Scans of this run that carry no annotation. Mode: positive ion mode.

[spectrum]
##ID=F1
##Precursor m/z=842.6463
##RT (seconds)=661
m/z (Th),Int. (%)
120.972,5
149.135,3
176.071,3
211.083,4
336.138,5
339.151,3
395.141,3
435.216,3
477.321,2
480.323,3
531.485,4
547.935,2
560.403,3
563.491,2
600.390,3
657.548,3
679.340,2
705.483,3
706.659,2
719.458,2
730.526,4
731.536,12
734.045,3
734.502,2
734.543,2
756.494,3
773.472,2
773.592,3
787.607,2
797.617,3
822.602,4
839.603,7
840.477,2
840.616,18
840.664,7
842.652,100

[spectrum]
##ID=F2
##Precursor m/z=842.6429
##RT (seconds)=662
m/z (Th),Int. (%)
95.088,7
158.119,3
175.128,3
202.989,4
204.099,4
234.108,3
274.967,2
295.206,2
298.996,3
411.030,4
420.433,3
427.323,3
476.180,2
492.327,3
507.282,2
578.325,2
587.656,3
591.491,2
592.495,3
600.377,2
601.501,3
672.475,2
729.430,3
729.514,4
730.532,11
731.062,2
731.524,10
734.526,3
755.479,2
785.608,3
839.569,3
839.618,5
839.747,2
840.619,16
840.971,3
842.645,100

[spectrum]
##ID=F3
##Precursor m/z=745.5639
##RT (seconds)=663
m/z (Th),Int. (%)
132.105,12
167.997,13
240.245,7
301.065,6
325.310,6
341.136,12
393.302,9
402.192,11
463.503,6
477.323,11
495.824,11
520.361,7
521.301,36
553.176,8
557.356,8
564.474,7
603.408,6
606.469,7
621.383,10
633.289,6
633.430,47
634.437,46
635.432,17
666.490,8
679.564,20
680.477,17
680.966,9
685.033,6
717.484,20
729.595,7
738.216,7
741.840,12
742.366,7
742.484,8
743.587,100
743.719,9

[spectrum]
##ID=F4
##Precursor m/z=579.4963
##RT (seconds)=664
m/z (Th),Int. (%)
143.048,4
147.119,4
172.053,2
199.966,2
248.955,4
282.273,3
294.293,1
299.304,1
306.281,3
311.309,3
326.280,3
373.222,2
426.309,2
443.208,1
455.373,2
499.964,1
511.221,2
533.650,3
536.262,1
538.512,3
539.320,2
540.317,2
541.441,1
542.459,2
576.419,2
576.539,3
577.474,2
579.495,100

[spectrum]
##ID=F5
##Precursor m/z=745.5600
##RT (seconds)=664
m/z (Th),Int. (%)
117.960,9
195.004,15
224.067,8
258.089,9
281.046,13
282.007,6
299.062,8
317.215,10
324.276,12
402.981,7
410.313,11
412.264,10
486.176,4
503.417,7
520.388,11
521.297,8
522.310,10
535.985,5
592.522,5
612.472,5
633.436,30
634.226,8
634.432,6
665.331,8
677.467,13
697.558,5
704.539,8
707.003,7
717.500,6
743.486,14
743.592,96
743.910,11
745.568,100

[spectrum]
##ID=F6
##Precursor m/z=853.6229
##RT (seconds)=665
m/z (Th),Int. (%)
250.110,8
257.227,10
281.049,19
282.045,10
300.054,8
326.241,16
353.243,8
359.002,18
365.399,9
371.109,9
372.101,11
403.361,12
429.079,8
431.076,12
447.124,12
591.519,8
595.465,10
617.530,10
622.763,5
637.902,7
719.545,16
720.556,10
721.480,9
722.463,13
727.384,11
789.511,9
819.551,8
829.949,7
847.993,10
850.648,14
851.497,7
851.554,25
851.626,15
853.620,100

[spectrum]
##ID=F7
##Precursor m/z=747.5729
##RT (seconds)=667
m/z (Th),Int. (%)
117.086,2
118.974,2
137.009,2
177.128,2
211.761,2
219.174,2
239.183,3
297.247,2
341.093,3
365.184,2
411.198,3
453.148,2
465.020,2
481.447,3
490.321,3
519.194,2
523.241,2
523.318,5
540.867,2
580.078,2
633.442,2
635.451,28
635.513,2
636.447,10
636.748,2
724.682,2
725.480,2
725.529,2
725.814,4
726.513,2
743.590,2
744.586,3
745.467,2
745.559,13
745.626,3
747.571,100

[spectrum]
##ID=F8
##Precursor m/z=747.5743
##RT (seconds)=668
m/z (Th),Int. (%)
149.128,2
197.062,2
222.973,2
254.180,2
321.111,2
349.193,2
388.224,2
411.194,2
422.322,2
424.090,2
453.195,2
458.372,2
495.276,2
497.438,2
523.321,2
574.448,2
633.438,5
634.556,2
635.448,26
636.459,7
638.489,2
647.505,2
677.520,2
685.455,2
704.224,2
709.974,2
717.462,2
725.460,3
725.816,2
725.885,2
743.524,2
744.449,2
744.573,5
745.461,2
745.570,14
747.573,100

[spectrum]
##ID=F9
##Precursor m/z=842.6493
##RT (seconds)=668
m/z (Th),Int. (%)
151.113,10
163.110,7
192.174,7
241.193,6
247.016,7
251.110,9
279.086,8
314.088,12
323.133,12
337.172,6
352.053,7
358.068,7
385.337,10
396.193,8
431.154,10
546.475,7
564.324,6
603.493,6
618.369,10
685.519,8
699.461,8
707.148,8
708.440,7
719.518,7
724.786,9
730.538,7
731.552,7
777.599,8
787.501,6
788.527,9
823.698,6
839.193,6
839.589,24
840.627,23
840.904,8
842.646,100

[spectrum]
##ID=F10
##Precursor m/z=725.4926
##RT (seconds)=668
m/z (Th),Int. (%)
117.094,9
145.999,8
156.984,8
159.152,6
161.136,13
175.134,16
217.108,10
241.073,13
301.215,8
319.255,6
322.210,6
389.258,6
394.244,6
460.328,7
551.511,5
554.377,6
591.496,10
656.557,10
658.544,10
677.249,7
677.471,14
678.491,7
681.079,8
685.423,10
686.462,14
705.819,9
706.148,11
706.846,6
721.959,6
723.412,8
723.488,6
723.554,7
725.495,100

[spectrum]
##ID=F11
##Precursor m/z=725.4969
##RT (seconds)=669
m/z (Th),Int. (%)
157.000,4
175.131,8
186.123,7
224.089,5
341.239,3
351.227,3
371.225,5
409.262,5
431.320,4
468.330,5
525.351,4
561.385,4
563.503,5
591.493,27
592.500,12
642.507,4
646.430,4
678.469,6
681.632,4
685.446,10
686.418,4
704.388,4
706.484,8
709.485,7
723.370,15
723.484,4
725.497,100

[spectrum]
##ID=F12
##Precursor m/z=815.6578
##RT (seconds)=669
m/z (Th),Int. (%)
149.051,4
172.039,4
200.953,4
251.045,3
303.185,3
336.701,4
392.295,3
408.366,4
445.347,5
449.294,4
461.165,3
476.947,3
547.408,3
551.480,4
565.394,2
599.536,2
636.013,2
643.551,4
691.467,5
711.629,2
723.465,3
743.582,2
745.490,3
746.462,2
748.565,3
751.410,2
777.182,4
797.596,4
813.641,4
813.699,2
815.659,100

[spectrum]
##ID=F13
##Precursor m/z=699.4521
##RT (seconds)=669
m/z (Th),Int. (%)
95.084,16
121.109,11
137.132,12
151.154,13
164.008,17
195.002,10
211.220,12
213.127,11
215.979,11
217.196,10
233.168,10
243.113,8
271.242,12
311.229,12
355.064,12
356.072,17
401.218,9
429.280,15
447.310,11
487.318,10
530.353,9
535.467,18
557.445,14
611.917,9
628.158,9
629.147,11
631.528,8
642.440,8
652.583,8
655.418,10
695.114,8
696.631,10
697.335,17
697.430,10
697.519,20
699.451,100

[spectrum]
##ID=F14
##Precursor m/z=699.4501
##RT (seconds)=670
m/z (Th),Int. (%)
97.065,7
109.102,8
120.963,14
129.990,10
149.128,7
161.133,7
164.009,13
166.072,10
173.076,9
174.070,7
189.146,8
191.187,7
195.004,13
201.037,7
211.008,11
228.034,8
233.164,8
251.111,9
259.078,8
266.996,10
271.195,10
329.173,8
331.225,10
355.082,14
359.027,9
401.112,7
401.205,12
406.254,7
535.477,13
557.445,9
559.462,7
561.488,10
680.580,7
695.822,7
696.545,8
699.455,100

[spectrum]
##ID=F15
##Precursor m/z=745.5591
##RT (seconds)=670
m/z (Th),Int. (%)
145.064,7
175.037,5
185.124,6
195.000,4
331.109,4
355.863,4
409.185,6
411.223,6
417.223,4
453.163,6
459.382,5
501.428,4
503.295,4
503.325,4
505.311,7
505.358,4
511.233,5
521.314,5
522.328,4
573.188,4
573.448,4
607.490,4
633.349,5
633.429,14
634.439,42
635.445,19
636.387,4
636.447,10
674.591,5
680.349,4
725.480,4
725.838,5
741.479,4
743.585,23
743.646,4
745.555,100

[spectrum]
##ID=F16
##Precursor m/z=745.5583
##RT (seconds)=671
m/z (Th),Int. (%)
105.068,6
170.089,4
175.030,3
219.063,3
242.066,3
244.029,3
297.055,4
409.116,3
409.173,4
411.189,4
469.176,3
477.327,4
503.266,4
503.309,5
521.312,11
521.339,11
522.315,4
523.337,5
525.449,5
591.481,3
633.428,17
634.434,15
635.388,5
635.452,8
642.585,3
703.627,3
706.849,7
724.823,3
725.829,9
725.873,5
726.161,4
741.549,4
743.318,3
743.427,3
743.580,10
745.556,100

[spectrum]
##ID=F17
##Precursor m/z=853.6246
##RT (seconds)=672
m/z (Th),Int. (%)
137.150,3
164.013,4
215.131,5
226.159,4
276.168,6
341.038,2
349.277,4
355.067,5
361.021,5
386.190,6
388.256,5
536.462,4
570.387,5
572.268,3
575.448,5
600.517,4
617.517,4
668.444,5
690.553,4
741.320,7
745.471,4
745.549,5
767.465,2
796.642,2
836.560,3
849.577,9
850.594,5
850.656,2
851.533,8
851.609,3
851.665,9
853.616,100

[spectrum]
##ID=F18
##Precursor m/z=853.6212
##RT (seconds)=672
m/z (Th),Int. (%)
228.056,8
327.235,11
339.248,3
371.244,4
399.162,9
467.386,8
559.519,7
569.371,5
597.287,8
608.003,8
644.486,6
665.439,8
693.387,6
706.499,7
706.886,4
709.755,4
746.507,5
750.750,5
754.523,9
784.725,6
795.353,11
809.382,6
815.009,4
849.714,4
850.706,4
851.062,5
851.321,12
851.554,7
851.719,10
851.779,11
853.627,100

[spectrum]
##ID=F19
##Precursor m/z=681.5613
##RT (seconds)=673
m/z (Th),Int. (%)
187.069,10
215.053,6
227.090,4
271.155,11
338.996,6
351.295,7
380.362,10
383.326,7
399.203,10
410.296,7
428.221,8
454.208,15
465.206,7
467.230,10
468.296,12
487.255,9
566.344,7
576.401,5
595.194,8
599.556,12
617.513,14
637.274,7
640.525,7
643.492,9
645.347,6
662.529,13
664.445,8
678.385,13
678.473,9
678.512,12
679.374,6
679.508,17
679.555,17
679.660,4
681.561,100

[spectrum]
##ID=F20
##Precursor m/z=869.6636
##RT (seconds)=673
m/z (Th),Int. (%)
115.116,12
135.130,6
144.079,6
284.265,5
285.262,4
313.214,3
461.318,4
497.150,3
592.093,7
782.640,6
803.571,4
849.208,4
866.610,5
867.494,5
867.562,5
867.627,16
869.670,100

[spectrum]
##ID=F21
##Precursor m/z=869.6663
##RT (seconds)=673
m/z (Th),Int. (%)
155.084,6
163.148,4
168.006,4
257.199,4
277.990,5
283.277,6
284.256,15
302.006,4
319.181,4
320.194,5
411.260,5
563.418,6
567.330,4
572.464,5
573.453,3
642.488,7
671.261,4
704.471,3
708.439,5
798.553,3
822.572,2
827.025,3
851.017,3
865.605,4
867.603,6
867.671,13
869.669,100

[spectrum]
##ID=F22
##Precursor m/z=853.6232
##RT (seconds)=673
m/z (Th),Int. (%)
149.130,9
163.174,8
191.147,6
193.102,3
205.199,6
223.064,6
285.005,5
291.229,4
297.075,7
300.959,6
301.112,4
329.156,7
342.188,6
374.191,5
381.281,4
382.242,6
430.286,9
446.115,5
469.417,5
483.347,5
507.378,6
524.494,9
579.674,5
618.526,9
644.451,5
688.448,6
713.554,5
721.271,9
812.975,5
840.929,7
849.677,5
849.779,7
851.530,7
851.608,3
851.633,6
853.621,100

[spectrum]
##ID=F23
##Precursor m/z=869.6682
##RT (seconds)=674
m/z (Th),Int. (%)
213.125,5
221.024,4
240.067,6
285.013,3
303.104,6
317.241,8
438.343,4
514.234,4
522.944,5
553.214,3
625.430,5
714.491,3
719.442,3
730.311,2
734.976,4
771.724,3
785.366,5
801.728,3
805.669,4
813.645,3
865.692,3
865.805,2
866.657,5
867.628,4
869.658,100

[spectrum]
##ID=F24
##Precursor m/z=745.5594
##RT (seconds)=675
m/z (Th),Int. (%)
151.084,6
175.131,4
197.070,3
282.874,4
363.364,3
401.302,4
410.187,4
417.234,4
449.240,4
456.345,4
460.228,3
479.347,4
504.291,5
509.009,3
521.293,3
589.445,5
591.501,4
604.515,3
617.519,4
633.357,3
633.433,26
634.437,5
635.449,9
663.298,3
674.547,4
689.462,3
701.467,5
706.851,4
725.505,3
725.797,3
725.844,17
726.500,4
743.521,11
743.577,3
743.645,4
745.560,100

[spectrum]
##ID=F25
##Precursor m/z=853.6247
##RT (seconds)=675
m/z (Th),Int. (%)
149.131,7
152.077,9
226.046,7
227.044,7
286.089,6
327.062,5
328.111,8
355.067,7
370.151,5
373.127,6
421.363,7
523.232,6
533.444,5
548.006,3
571.471,4
573.388,9
598.505,4
655.657,7
664.592,7
725.871,6
726.119,6
766.037,6
779.147,4
811.533,3
850.091,6
851.389,3
851.520,6
851.600,6
851.683,4
853.619,100

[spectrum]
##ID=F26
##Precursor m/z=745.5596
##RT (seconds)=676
m/z (Th),Int. (%)
109.101,10
125.020,7
150.100,6
184.072,5
195.006,16
195.067,8
215.176,6
241.073,12
259.233,8
270.119,7
449.212,6
523.297,5
523.381,5
563.428,6
575.546,5
619.436,5
633.429,33
633.547,8
634.436,11
635.452,12
637.544,5
661.984,5
675.021,5
700.448,5
725.481,7
725.809,7
725.865,6
726.145,10
726.512,6
729.562,6
741.509,8
742.985,5
743.422,11
743.534,6
743.610,5
745.555,100

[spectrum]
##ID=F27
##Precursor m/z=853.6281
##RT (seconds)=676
m/z (Th),Int. (%)
101.071,7
131.033,2
162.025,8
239.245,4
260.988,7
289.250,5
380.952,5
404.341,6
409.309,12
439.322,5
464.244,4
527.790,4
547.397,5
618.495,6
665.465,6
672.448,8
680.380,3
716.568,3
725.515,8
741.466,6
746.493,7
752.572,6
761.502,3
783.518,6
787.011,3
808.579,6
820.579,3
851.547,13
851.604,8
851.635,8
851.790,4
853.629,100

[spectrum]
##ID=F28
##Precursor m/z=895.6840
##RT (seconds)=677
m/z (Th),Int. (%)
109.100,2
121.085,2
135.114,1
157.124,2
217.103,1
284.270,3
310.281,2
310.733,1
316.067,1
320.220,1
321.340,1
364.098,2
541.233,1
547.299,1
551.447,1
564.399,2
611.516,1
613.480,2
665.336,1
728.119,1
731.491,1
732.584,1
733.693,1
774.771,1
823.543,1
853.632,7
854.569,1
854.631,3
855.656,1
875.724,1
893.358,1
893.504,1
893.595,1
893.742,2
893.928,2
895.684,100

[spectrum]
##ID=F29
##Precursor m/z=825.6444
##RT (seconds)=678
m/z (Th),Int. (%)
133.093,10
155.108,8
185.080,5
224.086,6
260.209,6
271.131,8
280.131,4
312.126,8
314.164,5
365.143,5
379.740,4
432.353,4
465.973,4
473.248,5
501.252,6
513.039,6
524.459,4
563.356,3
579.008,3
629.367,4
688.520,3
688.971,3
692.466,4
755.579,6
755.621,5
760.546,4
782.547,4
803.817,4
814.372,3
821.671,7
822.605,5
822.670,7
822.715,4
823.523,6
823.629,5
825.642,100

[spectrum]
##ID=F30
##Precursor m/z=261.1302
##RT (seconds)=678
m/z (Th),Int. (%)
146.096,16
177.990,10
210.883,13
220.210,8
220.865,11
229.054,7
231.135,6
245.113,11
261.130,100

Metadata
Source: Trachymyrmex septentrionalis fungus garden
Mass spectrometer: maXis
Preparation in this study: Fungus gardens extracted with dichloromethane:methanol 2:1; UltiMate 3000 UPLC, Kinetex C18 1.7 um 50x2.1 mm column, maXis Q-TOF, ESI positive.
Extract: dichloromethane-methanol 2:1
Latitude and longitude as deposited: 33.01 N, 81.90 W
Material: fungus garden
Method: reverse phase C18, ESI positive, maXis Q-TOF
Title: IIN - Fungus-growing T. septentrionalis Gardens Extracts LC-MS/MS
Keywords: Trachymyrmex septentrionalis, Fungus-growing ants
MassIVE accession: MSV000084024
